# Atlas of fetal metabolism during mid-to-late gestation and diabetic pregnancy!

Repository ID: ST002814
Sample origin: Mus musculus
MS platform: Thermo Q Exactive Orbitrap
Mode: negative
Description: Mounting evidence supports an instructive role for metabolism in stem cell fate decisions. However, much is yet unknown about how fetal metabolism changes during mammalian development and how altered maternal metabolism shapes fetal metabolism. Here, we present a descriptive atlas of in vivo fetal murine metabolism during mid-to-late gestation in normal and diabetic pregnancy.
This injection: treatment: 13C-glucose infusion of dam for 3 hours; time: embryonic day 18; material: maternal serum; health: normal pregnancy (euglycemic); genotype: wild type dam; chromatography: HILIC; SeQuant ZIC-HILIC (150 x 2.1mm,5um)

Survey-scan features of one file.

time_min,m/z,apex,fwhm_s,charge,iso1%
2.76,211.0361,2.4e4,40,-,-
2.81,367.0799,2.3e5,21,1,14
2.81,142.0493,1.5e5,49,-,-
2.81,231.0761,8.6e4,46,-,-
2.81,96.9584,8.1e4,34,-,-
2.81,113.0340,4.0e4,40,-,-
2.81,137.0339,3.9e4,107,-,-
2.81,164.9822,2.5e4,60,-,-
2.81,94.9914,2.0e4,37,-,-
2.81,114.0180,1.9e4,31,-,-
2.86,85.0279,3.1e5,47,-,-
2.86,188.0007,2.9e5,34,-,-
2.86,177.0212,6.3e4,34,-,-
2.86,127.0384,4.2e4,74,-,-
2.86,167.0464,4.1e4,43,-,-
2.86,125.0269,3.3e4,21,-,-
2.86,124.9526,3.2e4,31,-,-
2.86,138.0543,2.7e4,53,-,-
2.86,166.1094,2.3e4,232,-,-
2.91,199.0596,1.4e5,25,-,-
2.91,119.0697,1.4e5,37,-,-
2.91,183.0291,1.3e5,94,-,-
2.91,155.0697,1.2e5,22,-,-
2.91,188.0913,1.2e5,105,-,-
2.91,154.0618,6.7e4,22,-,-
2.91,280.3868,5.5e4,25,-,-
2.91,153.0306,5.2e4,37,-,-
2.91,204.9797,4.7e4,28,-,-
2.91,125.0047,4.4e4,28,-,-
2.91,280.1360,3.9e4,31,-,-
2.91,284.0877,2.6e4,34,-,-
2.91,169.0160,2.3e4,22,-,-
2.91,310.1283,1.6e4,25,-,-
2.96,353.0644,2.1e5,28,1,17
2.96,186.0545,9.1e4,43,-,-
2.96,263.0438,4.2e4,18,-,-
2.96,182.9303,3.6e4,15,-,-
2.96,713.3544,3.2e4,18,-,-
2.96,89.0410,2.6e4,107,-,-
2.96,255.3402,2.5e4,25,-,-
2.96,191.0809,2.4e4,40,-,-
2.96,301.2159,2.2e4,15,-,-
2.96,265.0401,2.2e4,15,-,-
2.96,278.2191,2.1e4,15,-,-
3.01,227.0659,2.5e5,31,-,-
3.01,217.0023,2.1e5,37,-,-
3.01,290.0618,5.3e4,31,-,-
3.01,224.0316,4.7e4,37,-,-
3.01,413.1368,3.1e4,37,-,-
3.01,152.0447,2.9e4,34,-,-
3.01,445.0759,2.6e4,25,-,-
3.01,250.1436,2.6e4,235,-,-
3.01,219.0863,2.5e4,56,-,-
3.01,269.2110,2.0e4,51,-,-
3.06,133.9900,1.4e5,34,-,-
3.06,151.0148,7.6e4,44,-,-
3.06,233.0113,5.5e4,37,-,-
3.06,215.1023,4.6e4,41,-,-
3.06,197.9618,4.1e4,28,-,-
3.06,255.0871,3.3e4,57,-,-
3.06,401.0641,3.2e4,22,-,-
3.06,249.0481,2.9e4,34,-,-
3.06,430.1234,2.4e4,15,-,-
3.06,140.9765,2.3e4,91,-,-
3.06,158.0443,1.5e4,31,-,-
3.06,438.1531,1.5e4,22,-,-
3.11,218.9995,6.7e4,34,-,-
3.11,162.0214,4.2e4,40,-,-
3.11,204.0327,3.6e4,18,-,-
3.11,397.1710,3.2e4,22,-,-
3.11,204.0959,2.9e4,34,-,-
3.11,312.2532,2.5e4,12,-,-
3.11,204.0553,2.0e4,25,-,-
3.11,311.0486,1.9e4,22,-,-
3.11,203.9957,1.9e4,18,-,-
3.11,136.0387,1.6e4,22,-,-
3.11,100.0387,1.4e4,47,-,-
3.17,222.0758,2.7e5,53,1,12
3.17,227.9959,1.2e5,31,-,-
3.17,226.0471,9.3e4,34,-,-
3.17,432.1392,5.5e4,22,-,-
3.17,415.1524,5.1e4,31,-,-
3.17,158.0595,3.4e4,34,-,-
3.17,266.0398,2.5e4,25,-,-
3.17,181.0852,2.4e4,57,-,-
3.17,465.1968,2.1e4,16,-,-
3.17,192.0319,1.9e4,13,-,-
3.17,252.0864,1.5e4,19,-,-
3.17,160.9478,1.5e4,51,-,-
3.22,188.9379,3.9e4,113,-,-
3.22,378.0302,3.0e4,28,-,-
3.22,182.0443,2.9e4,41,-,-
3.22,204.0863,2.2e4,48,-,-
3.22,204.9118,2.0e4,16,-,-
3.27,198.9527,1.0e5,159,-,-
3.27,136.9896,5.1e4,32,-,-
3.27,215.0658,4.5e4,119,-,-
3.27,96.0075,3.3e4,266,-,-
3.27,151.0054,3.0e4,60,-,-
3.27,138.9858,2.4e4,104,-,-
3.27,242.9600,1.7e4,29,-,-
3.27,349.0006,1.7e4,16,-,-
3.33,218.1019,3.0e5,64,1,10
3.33,107.0486,6.4e4,45,-,-
3.33,298.9552,4.2e4,47,-,-
3.38,132.0108,2.0e5,45,-,-
3.38,207.0860,1.3e5,42,1,15
3.38,115.0019,8.8e4,19,-,-
3.38,261.0870,2.8e4,38,-,-
3.38,279.9942,2.1e4,16,-,-
3.38,164.9535,1.7e4,64,-,-
3.43,440.0747,3.1e5,19,1,19
3.43,233.9829,2.7e5,29,1,8
3.43,446.9917,2.4e5,19,1,16
3.43,385.9658,1.4e5,22,-,-
3.43,79.9554,1.4e5,45,-,-
3.43,90.0172,1.1e5,42,-,-
3.43,171.0759,6.5e4,61,-,-
3.43,425.0101,5.9e4,19,-,-
3.43,122.0231,5.1e4,54,-,-
3.43,263.0381,4.8e4,51,-,-
3.43,489.9388,4.8e4,25,-,-
3.43,454.0904,4.7e4,19,-,-
3.43,132.0432,4.7e4,22,-,-
3.43,182.9453,4.0e4,44,-,-
3.43,462.9658,3.7e4,22,-,-
3.43,431.1103,3.6e4,13,-,-
3.43,483.0628,3.1e4,13,-,-
3.43,439.0559,2.7e4,16,-,-
3.43,339.9469,2.2e4,19,-,-
3.43,289.9497,1.9e4,19,-,-
3.48,423.0883,2.2e5,29,1,16
3.48,211.9673,1.6e5,22,-,-
3.48,211.9904,1.3e5,29,-,-
3.48,212.0837,1.1e5,22,-,-
3.48,212.0376,9.1e4,13,-,-
3.48,273.9756,7.4e4,29,-,-
3.48,119.0485,4.8e4,42,-,-
3.48,212.0216,4.7e4,22,-,-
3.48,211.9873,4.5e4,22,-,-
3.48,507.9490,4.2e4,22,-,-
3.48,249.9571,4.0e4,29,-,-
3.48,401.0437,3.1e4,19,-,-
3.48,211.9159,3.1e4,38,-,-
3.48,445.0695,2.9e4,19,-,-
3.48,658.0787,2.7e4,16,-,-
3.48,463.9424,2.6e4,13,-,-
3.48,211.9826,2.6e4,19,-,-
3.48,86.0231,1.7e4,57,-,-
3.54,165.0541,2.1e5,38,-,-
3.54,213.0000,6.5e4,29,-,-
3.54,177.0390,6.5e4,41,-,-
3.54,221.0288,6.3e4,48,-,-
3.54,121.0642,2.4e4,35,-,-
3.54,341.0862,2.3e4,51,-,-
3.54,129.9986,2.0e4,64,-,-
3.54,114.0181,1.5e4,26,-,-
3.59,182.9877,1.4e5,66,-,-
3.59,212.0327,1.0e5,26,-,-
3.59,363.0011,5.9e4,10,-,-
3.59,407.0133,3.0e4,19,-,-
3.59,338.0867,2.6e4,57,-,-
3.59,120.9948,1.7e4,16,-,-
3.59,134.0455,1.7e4,48,-,-
3.59,675.2906,1.6e4,16,-,-
3.59,380.9038,1.3e4,29,-,-
3.64,164.0007,1.4e5,45,-,-
3.64,182.9557,9.3e4,48,-,-
3.64,315.0014,7.3e4,23,-,-
3.64,309.0060,4.7e4,23,-,-
3.64,423.9936,4.1e4,23,-,-
3.64,561.0429,3.0e4,23,-,-
3.70,145.0489,3.4e5,42,1,11
3.70,161.0075,2.2e5,38,1,11
3.70,174.0544,1.5e5,35,-,-
3.70,182.9541,9.4e4,126,-,-
3.70,258.9198,9.3e4,148,-,-
3.70,115.0019,8.3e4,13,-,-
3.70,276.9303,7.2e4,141,-,-
3.70,210.9845,6.9e4,38,-,-
3.70,182.9384,6.7e4,13,-,-
3.70,110.9740,5.9e4,29,-,-
3.70,182.9289,4.9e4,38,-,-
3.70,411.0396,2.7e4,23,-,-
3.70,538.0680,2.6e4,19,-,-
3.70,256.1543,2.6e4,23,-,-
3.70,131.0526,2.5e4,51,-,-
3.70,250.9773,2.1e4,26,-,-
3.70,172.0390,1.7e4,16,-,-
3.70,199.9523,1.6e4,23,-,-
3.70,479.1215,1.6e4,48,-,-
3.70,77.0129,1.5e4,25,-,-
3.70,422.0719,1.3e4,19,-,-
3.75,185.0119,2.1e5,48,2,19
3.75,184.9672,6.1e4,19,-,-
3.75,370.9532,5.4e4,29,-,-
3.75,182.9953,4.7e4,51,-,-
3.75,400.0899,4.6e4,42,-,-
3.75,220.9348,3.8e4,119,-,-
3.75,135.9434,3.4e4,238,-,-
